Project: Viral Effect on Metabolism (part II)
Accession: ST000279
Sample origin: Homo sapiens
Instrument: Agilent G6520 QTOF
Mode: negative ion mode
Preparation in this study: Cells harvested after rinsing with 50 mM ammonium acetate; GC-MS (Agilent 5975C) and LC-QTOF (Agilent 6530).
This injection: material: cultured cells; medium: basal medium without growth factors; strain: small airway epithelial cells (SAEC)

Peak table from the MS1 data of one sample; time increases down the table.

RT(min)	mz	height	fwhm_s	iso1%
29.79	461.295	1.4e3	15	-
29.79	310.901	1.1e3	32	-
29.81	269.042	1.1e3	19	-
29.82	609.351	1.4e3	7	44
29.82	435.280	1.2e3	6	-
29.84	344.988	2.1e3	12	-
29.89	211.066	1.5e3	15	-
29.89	276.046	1.3e3	8	-
29.89	443.088	1.1e3	38	-
29.91	254.023	1.1e3	102	-
29.91	287.099	1.1e3	5	-
29.91	277.051	1.1e3	37	-
29.92	311.169	1.5e3	113	-
29.92	448.264	1.5e3	38	-
29.94	383.122	1.2e3	12	-
29.94	304.169	1.1e3	72	-
29.94	463.283	1.1e3	15	-
29.97	344.993	1.6e3	8	-
29.97	449.285	1.2e3	52	-
29.97	352.034	1.2e3	13	-
29.99	202.056	1.9e3	9	-
29.99	402.995	1.2e3	111	-
30.01	287.103	1.1e3	31	-
30.02	174.957	2.4e3	170	-
30.02	291.102	1.5e3	23	-
30.02	365.257	1.2e3	8	-
30.02	435.279	1.1e3	12	-
30.04	116.072	1.5e3	163	-
30.07	351.094	2.3e3	257	-
30.09	202.054	2.4e3	255	-
30.09	473.291	1.4e3	6	-
30.09	418.248	1.2e3	20	-
30.11	230.989	3.1e3	4	-
30.12	344.992	1.7e3	18	-
30.14	365.256	1.1e3	12	-
30.16	211.065	1.5e3	8	-
30.16	195.036	1.4e3	20	-
30.17	191.020	1.4e3	78	-
30.17	459.310	1.2e3	26	-
30.19	325.185	1.2e3	27	-
30.21	230.991	3.1e3	11	-
30.21	334.145	1.3e3	33	-
30.21	183.007	1.2e3	38	-
30.22	237.091	1.5e3	48	-
30.22	194.057	1.2e3	78	-
30.22	309.004	1.1e3	12	-
30.24	291.100	1.7e3	9	-
30.24	261.126	1.1e3	23	-
30.24	275.221	1.1e3	20	-
30.27	334.141	1.2e3	6	-
30.34	230.989	3.0e3	16	-
30.34	234.926	1.1e3	11	-
30.37	196.997	1.4e3	18	-
30.37	369.100	1.2e3	51	-
30.37	310.902	1.1e3	16	-
30.39	316.062	1.1e3	21	-
30.41	234.048	1.5e3	86	-
30.42	156.949	1.8e3	20	-
30.42	291.101	1.5e3	11	28
30.46	210.927	1.5e3	22	-
30.46	448.265	1.2e3	31	-
30.49	195.036	1.1e3	15	-
30.52	248.051	1.7e3	41	-
30.52	204.913	1.3e3	24	-
30.54	291.104	1.4e3	10	-
30.54	276.049	1.4e3	218	-
30.54	263.101	1.1e3	17	-
30.56	334.144	1.2e3	93	-
30.57	390.250	1.2e3	21	-
30.59	344.992	1.6e3	31	-
30.59	449.284	1.1e3	55	-
30.62	318.145	1.2e3	15	-
30.62	119.136	1.1e3	16	-
30.62	288.909	1.1e3	101	-
30.64	307.014	1.8e3	17	-
30.64	361.191	1.1e3	47	-
30.66	434.291	1.4e3	66	-
30.72	194.938	2.1e3	15	-
30.72	365.258	1.4e3	59	-
30.74	269.046	1.1e3	13	-
30.76	291.104	1.5e3	10	-
30.76	347.087	1.1e3	56	-
30.77	286.101	2.0e3	187	-
30.79	156.951	1.5e3	20	-
30.79	196.996	1.4e3	70	-
30.79	261.125	1.1e3	34	-
30.79	275.220	1.1e3	40	-
30.84	116.999	1.3e3	79	-
30.84	326.020	1.2e3	45	-
30.86	194.937	1.9e3	18	-
30.91	286.104	1.6e3	7	-
30.91	291.100	1.4e3	13	-
30.91	195.037	1.2e3	15	-
30.92	248.047	1.9e3	10	-
30.96	271.023	1.8e3	25	-
30.97	316.063	1.1e3	24	-
30.99	325.184	1.4e3	82	-
30.99	326.024	1.1e3	12	-
30.99	263.104	1.1e3	24	-
31.01	383.120	1.1e3	78	-
31.04	237.091	1.4e3	35	-
31.04	234.051	1.2e3	17	-
31.06	230.992	2.8e3	10	-
31.07	156.954	1.4e3	7	-
31.09	459.307	1.3e3	53	-
31.14	423.095	1.1e3	39	-
31.14	194.056	1.1e3	30	-
31.14	434.284	1.1e3	9	-
31.16	210.924	1.2e3	16	-
31.17	461.290	1.2e3	67	-
31.19	480.969	1.5e3	278	-
31.19	186.974	1.5e3	132	-
31.19	276.045	1.1e3	9	-
31.21	271.022	2.1e3	15	-
31.22	530.965	1.1e3	94	-
31.24	194.986	1.3e3	57	-
31.26	234.049	1.3e3	12	-
31.29	344.990	1.5e3	13	-
31.29	156.949	1.5e3	12	-
31.29	263.102	1.1e3	9	-
31.32	291.100	1.5e3	27	-
31.37	318.148	1.2e3	93	-
31.37	269.247	1.2e3	93	-
31.37	269.043	1.1e3	95	-
31.39	194.983	1.2e3	32	-
31.41	248.051	2.0e3	54	-
31.41	210.926	1.4e3	24	-
31.41	156.953	1.3e3	9	-
31.44	250.035	1.1e3	16	-
31.46	448.262	1.2e3	28	-
31.47	174.958	1.7e3	7	-
31.47	119.136	1.2e3	13	-
31.49	286.098	2.0e3	12	-
31.51	344.994	1.4e3	35	-
31.56	237.090	1.6e3	24	-
31.59	345.088	1.9e3	161	-
31.59	210.925	1.4e3	48	-
31.62	230.990	3.2e3	78	-
31.62	194.057	1.3e3	25	-
31.64	263.044	2.3e3	11	-
31.64	334.141	1.2e3	10	-
31.66	291.102	1.6e3	14	-
31.66	263.101	1.2e3	12	-
31.67	407.278	1.7e3	68	28
31.67	188.939	1.1e3	38	-
31.72	271.021	1.7e3	34	-
31.72	402.995	1.1e3	145	-
31.74	326.021	1.1e3	48	-
31.79	307.011	2.1e3	115	-
31.79	156.949	1.2e3	18	-
31.79	194.985	1.1e3	18	-
31.81	258.921	1.6e3	19	-
31.84	327.015	2.5e3	164	-
31.87	291.102	1.5e3	16	-
31.91	414.250	1.1e3	7	-
31.94	271.083	3.1e3	390	-
31.94	325.181	1.4e3	21	-
31.94	194.934	1.3e3	7	-
31.97	461.293	1.1e3	15	-
32.01	269.043	1.3e3	52	-
32.01	383.114	1.1e3	11	-
32.01	194.058	1.1e3	9	-
32.02	341.029	1.9e3	166	-
32.02	258.921	1.5e3	59	25
32.02	448.264	1.3e3	61	-
32.02	119.136	1.3e3	19	-
32.09	286.102	2.3e3	87	-
32.12	230.992	2.9e3	33	-
32.12	325.185	1.3e3	19	-
32.14	311.168	1.3e3	62	-
32.16	132.997	1.8e3	191	-
32.17	248.054	1.8e3	9	-
32.19	194.985	1.2e3	33	-
32.21	325.181	1.3e3	6	-
32.22	237.091	1.6e3	43	-
32.22	344.989	1.4e3	21	-
32.26	271.025	1.5e3	11	-
32.29	196.994	1.2e3	25	-
32.31	365.260	1.3e3	51	-
32.37	286.099	1.9e3	5	-
32.39	176.983	1.1e3	62	-
32.41	312.987	1.6e3	117	-
32.42	230.989	3.1e3	20	-
32.42	307.015	2.2e3	16	-
32.44	180.992	2.7e3	300	-
32.46	263.043	2.5e3	40	-
32.46	210.926	1.5e3	8	-
32.47	365.109	1.8e3	121	-
32.47	356.992	1.1e3	24	-
32.49	116.072	1.6e3	154	-
32.52	461.289	1.1e3	9	-
32.56	334.143	1.3e3	135	-
32.59	248.050	1.8e3	24	-
32.59	156.950	1.1e3	49	-
32.61	269.043	1.4e3	57	-
32.61	194.986	1.1e3	28	-
32.61	316.060	1.1e3	23	-
32.62	210.928	1.5e3	5	-
32.62	286.048	1.1e3	38	-
32.64	263.041	2.2e3	23	-
32.66	271.023	1.6e3	10	-
32.66	119.136	1.2e3	30	-
32.67	292.891	1.2e3	83	-
32.67	530.965	1.1e3	106	-
32.69	344.995	1.3e3	38	-
32.71	183.006	1.5e3	19	-
32.71	325.184	1.2e3	27	-
32.74	448.260	1.2e3	20	-
32.76	194.938	1.9e3	122	-
32.76	194.056	1.4e3	70	-
32.79	271.017	1.4e3	7	-
32.79	318.149	1.2e3	53	-
32.81	361.189	1.1e3	76	-
32.82	237.091	1.4e3	18	-
32.82	347.012	1.1e3	73	-
32.84	255.027	2.2e3	290	-
32.84	220.065	1.6e3	185	-
32.84	365.262	1.3e3	52	-
32.89	311.170	1.3e3	28	-
32.91	248.052	1.8e3	42	-
32.92	248.049	1.7e3	6	-
32.92	844.946	1.6e3	183	-
32.94	307.013	1.8e3	30	-
32.94	156.949	1.2e3	23	-
32.97	186.975	1.2e3	10	-
33.01	263.102	1.5e3	18	-
33.01	318.148	1.2e3	84	-
33.01	196.997	1.2e3	28	-
33.02	334.141	1.1e3	9	-
33.06	694.955	1.9e3	426	-
33.06	237.093	1.2e3	5	-
33.09	344.991	1.5e3	55	-
33.09	325.181	1.2e3	10	-
33.11	174.059	2.0e3	120	-
33.11	119.135	1.3e3	25	-
33.12	263.042	2.4e3	48	-
33.14	157.123	3.7e3	437	-
33.14	234.046	1.5e3	9	-
33.14	432.263	1.3e3	39	-
33.17	352.856	1.1e3	117	-
33.21	414.252	1.4e3	140	-
33.22	230.993	2.7e3	7	-
33.24	230.990	3.1e3	57	-
33.24	248.049	1.8e3	12	-
33.24	352.035	1.1e3	45	-
33.26	253.217	2.1e3	65	-
33.27	494.969	1.8e3	343	-
33.27	250.035	1.1e3	20	-
33.29	780.028	1.2e3	203	-
33.32	192.070	1.4e3	65	-
33.34	194.056	1.4e3	59	-
33.34	210.924	1.4e3	41	-
33.34	316.064	1.2e3	29	-
33.36	211.065	2.0e3	225	-
33.39	286.047	1.1e3	57	-
33.41	156.953	1.1e3	15	-
33.44	237.092	1.3e3	22	-
33.46	276.050	1.3e3	22	-
33.46	188.939	1.2e3	111	-
33.51	248.050	1.8e3	23	-
33.52	286.911	1.9e3	82	-
33.52	416.267	1.4e3	114	-
33.52	957.962	1.1e3	10	-
33.54	196.994	1.2e3	17	-
33.54	186.974	1.2e3	42	-
33.54	365.257	1.1e3	9	-
33.57	61.989	1.8e3	354	-
33.59	312.987	1.5e3	51	-
33.61	432.263	1.2e3	44	-
33.61	129.091	1.1e3	75	-
33.62	607.376	1.2e3	12	-
33.64	341.027	1.6e3	15	-
33.67	230.989	3.2e3	27	-
33.67	130.993	2.4e3	312	-
33.67	215.038	1.7e3	8	-
33.67	194.985	1.3e3	67	-
33.67	265.029	1.1e3	10	-
33.69	276.051	1.2e3	12	-
33.72	271.019	1.3e3	11	-
33.74	280.984	2.7e3	56	-
33.74	277.056	1.1e3	8	-
33.76	882.998	2.7e3	4	-
33.76	261.057	2.6e3	268	-
33.76	311.168	2.6e3	6	18
33.76	325.183	2.1e3	23	-
33.76	867.002	2.0e3	121	-
33.76	279.232	1.5e3	7	-
33.76	339.199	1.4e3	15	-
33.76	137.028	1.3e3	27	-
33.76	691.972	1.2e3	21	-
33.76	1031.981	1.2e3	5	76
33.76	1083.985	1.1e3	8	-
33.76	1148.208	1.1e3	4	-
33.76	866.005	1.1e3	11	-
33.77	225.080	2.4e3	225	-
33.77	269.246	2.2e3	9	-
33.77	307.012	2.1e3	48	-
33.77	183.007	1.6e3	82	-
33.77	365.263	1.6e3	41	-
33.79	276.048	1.3e3	43	-
33.79	448.263	1.1e3	29	-
33.81	210.924	1.4e3	38	-
33.82	230.991	2.9e3	23	-
33.82	186.973	1.2e3	7	-
33.82	386.818	1.1e3	69	-
33.84	215.036	1.9e3	298	-
33.84	234.048	1.8e3	111	-
33.87	174.954	1.5e3	8	-
33.87	407.278	1.2e3	59	-
33.89	345.088	1.9e3	86	-
33.92	274.053	3.1e3	426	-
33.96	171.139	2.6e3	453	-
33.96	143.108	2.5e3	350	-
33.96	258.921	1.3e3	93	-
33.97	237.090	1.3e3	52	-
33.99	116.072	1.6e3	82	-
33.99	344.985	1.4e3	15	-
34.01	271.016	1.5e3	13	-
34.01	325.187	1.2e3	9	-
34.02	280.984	2.8e3	24	-
34.02	341.029	1.9e3	31	-
34.02	155.947	1.4e3	46	-
34.06	199.170	1.5e3	303	-
34.06	196.997	1.4e3	42	-
34.06	325.182	1.4e3	10	-
34.06	605.998	1.2e3	64	-
34.07	122.968	2.1e3	317	-
34.07	291.101	1.7e3	20	-
34.09	330.983	2.6e3	30	-
34.09	194.939	1.6e3	46	22
34.09	844.950	1.5e3	9	-
34.09	344.991	1.4e3	16	-
34.09	188.939	1.1e3	21	-
34.11	794.949	1.7e3	162	-
34.11	257.045	1.1e3	21	-
34.12	135.971	1.4e3	82	-
34.14	194.985	1.3e3	12	-
34.14	419.238	1.1e3	35	-
34.14	339.202	1.1e3	23	-
34.16	337.235	2.3e3	103	-
34.16	286.102	2.2e3	109	-
34.16	352.036	1.4e3	39	-
34.16	347.011	1.3e3	37	-
34.17	248.050	2.0e3	20	-
34.19	125.007	1.4e3	9	-
34.19	894.945	1.3e3	183	-
34.19	250.033	1.2e3	21	-
34.19	116.998	1.2e3	78	-
34.21	230.990	3.0e3	9	-
34.21	263.042	2.4e3	26	-
34.21	744.952	2.2e3	303	16
34.21	271.023	1.8e3	11	-
34.21	287.101	1.3e3	16	-
34.22	269.045	1.5e3	58	-
34.24	430.973	2.0e3	257	-
34.24	192.067	1.4e3	9	-
34.26	115.076	1.6e3	185	-
34.26	544.968	1.4e3	9	-
34.31	141.023	1.9e3	5	-
34.31	165.031	1.4e3	6	-
34.32	274.068	2.7e3	6	-
34.32	444.995	1.4e3	5	-
34.32	133.006	1.4e3	6	-
34.32	210.939	1.3e3	6	-
34.32	262.089	1.3e3	5	-
34.32	345.006	1.3e3	11	-
34.32	204.926	1.2e3	6	-
34.32	241.231	1.2e3	5	-
34.34	116.970	2.4e3	5	-
34.34	433.316	1.9e3	5	-
34.34	174.071	1.9e3	5	-
34.34	380.995	1.7e3	5	-
34.34	194.069	1.4e3	5	-
34.34	494.995	1.3e3	5	-
34.36	271.099	2.9e3	5	-
34.36	231.003	2.9e3	6	-
34.36	131.002	2.6e3	6	-
34.36	215.049	1.8e3	6	-
34.36	265.162	1.5e3	6	-
34.36	286.928	1.5e3	5	-
34.36	192.081	1.3e3	6	-
34.36	383.136	1.2e3	5	-
34.36	194.997	1.1e3	6	-
34.37	205.066	2.3e3	5	-
34.37	255.041	2.2e3	6	-
34.37	275.120	2.0e3	6	-
34.37	211.077	1.9e3	6	-
34.37	416.283	1.2e3	6	-
34.42	132.996	1.4e3	5	-
34.42	365.265	1.4e3	14	-
34.42	447.274	1.1e3	5	-
34.44	345.088	1.6e3	6	-
34.47	194.937	1.5e3	16	-
34.47	318.148	1.1e3	23	-
34.52	291.102	1.5e3	16	-
34.54	248.051	1.7e3	9	-
34.54	341.027	1.7e3	25	-
34.54	316.063	1.3e3	31	-
34.54	269.044	1.2e3	21	-
34.56	237.091	1.3e3	16	-
34.57	330.985	2.5e3	14	-
34.57	414.252	1.4e3	19	-
34.57	132.999	1.2e3	15	-
34.57	286.914	1.2e3	10	-
34.61	119.136	1.2e3	12	-
34.66	156.950	1.2e3	14	-
34.66	188.942	1.1e3	8	-
34.69	276.048	1.2e3	21	-
34.74	345.089	1.8e3	25	-
34.74	271.019	1.5e3	7	-
34.74	194.987	1.3e3	27	-
34.77	248.052	1.8e3	7	-
34.79	237.094	1.1e3	9	-
34.82	220.065	1.5e3	29	-
